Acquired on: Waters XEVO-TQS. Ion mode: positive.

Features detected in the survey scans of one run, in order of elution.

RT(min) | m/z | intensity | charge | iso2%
9.07 | 87.763 | 3.3e6 | - | -
9.07 | 87.827 | 2.8e6 | - | -
9.09 | 118.934 | 3.5e6 | - | -
9.11 | 282.787 | 3.5e6 | - | -
9.11 | 282.915 | 3.4e6 | - | -
9.11 | 283.171 | 3.3e6 | - | -
9.11 | 198.876 | 3.3e6 | - | -
9.11 | 133.719 | 3.0e6 | - | -
9.11 | 97.300 | 2.8e6 | - | -
9.12 | 116.053 | 3.7e6 | - | -
9.12 | 142.487 | 3.6e6 | - | -
9.12 | 227.102 | 3.3e6 | - | -
9.12 | 140.823 | 3.3e6 | - | -
9.12 | 104.084 | 2.8e6 | - | -
9.14 | 101.780 | 3.7e6 | - | -
9.14 | 159.257 | 3.7e6 | - | -
9.14 | 121.302 | 3.3e6 | - | -
9.14 | 132.823 | 3.2e6 | - | -
9.16 | 116.117 | 3.4e6 | - | -
9.17 | 60.561 | 3.1e6 | - | -
9.19 | 144.664 | 3.7e6 | - | -
9.19 | 140.887 | 3.2e6 | - | -
9.21 | 198.940 | 3.7e6 | - | -
9.21 | 123.542 | 3.3e6 | - | -
9.21 | 194.140 | 3.1e6 | - | -
9.21 | 85.011 | 2.7e6 | - | -
9.22 | 119.126 | 3.9e6 | - | -
9.22 | 149.272 | 3.8e6 | - | -
9.22 | 115.669 | 3.4e6 | - | -
9.22 | 115.605 | 3.2e6 | - | -
9.22 | 218.974 | 2.8e6 | - | -
9.24 | 198.812 | 3.8e6 | - | -
9.24 | 115.989 | 3.8e6 | - | -
9.24 | 128.214 | 3.4e6 | - | -
9.24 | 85.139 | 2.8e6 | - | -
9.26 | 142.231 | 3.8e6 | - | -
9.26 | 162.265 | 3.3e6 | - | -
9.26 | 193.755 | 3.2e6 | - | -
9.27 | 141.399 | 3.8e6 | - | -
9.27 | 134.103 | 3.0e6 | - | -
9.29 | 218.910 | 3.6e6 | - | -
9.29 | 190.939 | 2.7e6 | - | -
9.31 | 180.378 | 3.6e6 | - | -
9.31 | 144.920 | 3.4e6 | - | -
9.31 | 87.955 | 3.1e6 | - | -
9.31 | 140.567 | 2.9e6 | - | -
9.32 | 283.235 | 3.8e6 | - | -
9.32 | 118.678 | 3.8e6 | - | -
9.32 | 129.878 | 3.6e6 | - | -
9.32 | 227.166 | 3.5e6 | - | -
9.32 | 100.116 | 3.4e6 | - | -
9.32 | 150.040 | 3.1e6 | - | -
9.32 | 190.811 | 3.1e6 | - | -
9.32 | 143.960 | 3.0e6 | - | -
9.32 | 193.307 | 2.9e6 | - | -
9.32 | 103.764 | 2.8e6 | - | -
9.34 | 177.370 | 3.3e6 | - | -
9.34 | 149.848 | 3.1e6 | - | -
9.34 | 85.075 | 2.7e6 | - | -
9.36 | 111.317 | 3.8e6 | - | -
9.36 | 123.670 | 3.8e6 | - | -
9.36 | 104.084 | 3.7e6 | - | -
9.36 | 102.036 | 3.6e6 | - | -
9.36 | 300.516 | 3.3e6 | - | -
9.36 | 88.211 | 3.2e6 | - | -
9.36 | 178.970 | 2.9e6 | - | -
9.37 | 115.861 | 3.4e6 | - | -
9.37 | 127.702 | 3.2e6 | - | -
9.37 | 226.974 | 3.2e6 | - | -
9.37 | 123.606 | 3.2e6 | - | -
9.37 | 99.860 | 3.1e6 | - | -
9.39 | 282.787 | 3.7e6 | - | -
9.39 | 227.102 | 3.3e6 | - | -
9.39 | 282.595 | 2.6e6 | - | -
9.41 | 198.748 | 3.8e6 | - | -
9.41 | 99.796 | 3.3e6 | - | -
9.41 | 198.876 | 3.3e6 | - | -
9.41 | 179.226 | 3.1e6 | - | -
9.42 | 84.947 | 3.5e6 | - | -
9.42 | 99.988 | 3.5e6 | - | -
9.42 | 102.164 | 3.4e6 | - | -
9.42 | 144.792 | 3.3e6 | - | -
9.42 | 84.755 | 3.1e6 | - | -
9.42 | 87.891 | 3.0e6 | - | -
9.42 | 199.068 | 2.9e6 | - | -
9.42 | 143.576 | 2.8e6 | - | -
9.42 | 184.283 | 2.7e6 | - | -
9.44 | 282.851 | 3.7e6 | - | -
9.44 | 178.906 | 3.2e6 | - | -
9.44 | 179.162 | 3.0e6 | - | -
9.44 | 164.377 | 3.0e6 | - | -
9.46 | 162.393 | 3.7e6 | - | -
9.46 | 198.812 | 3.0e6 | - | -
9.46 | 85.011 | 2.7e6 | - | -
9.47 | 164.249 | 3.9e6 | - | -
9.47 | 149.976 | 3.2e6 | - | -
9.49 | 149.592 | 3.3e6 | - | -
9.49 | 124.182 | 3.1e6 | - | -
9.51 | 143.191 | 3.2e6 | - | -
9.51 | 123.542 | 3.0e6 | - | -
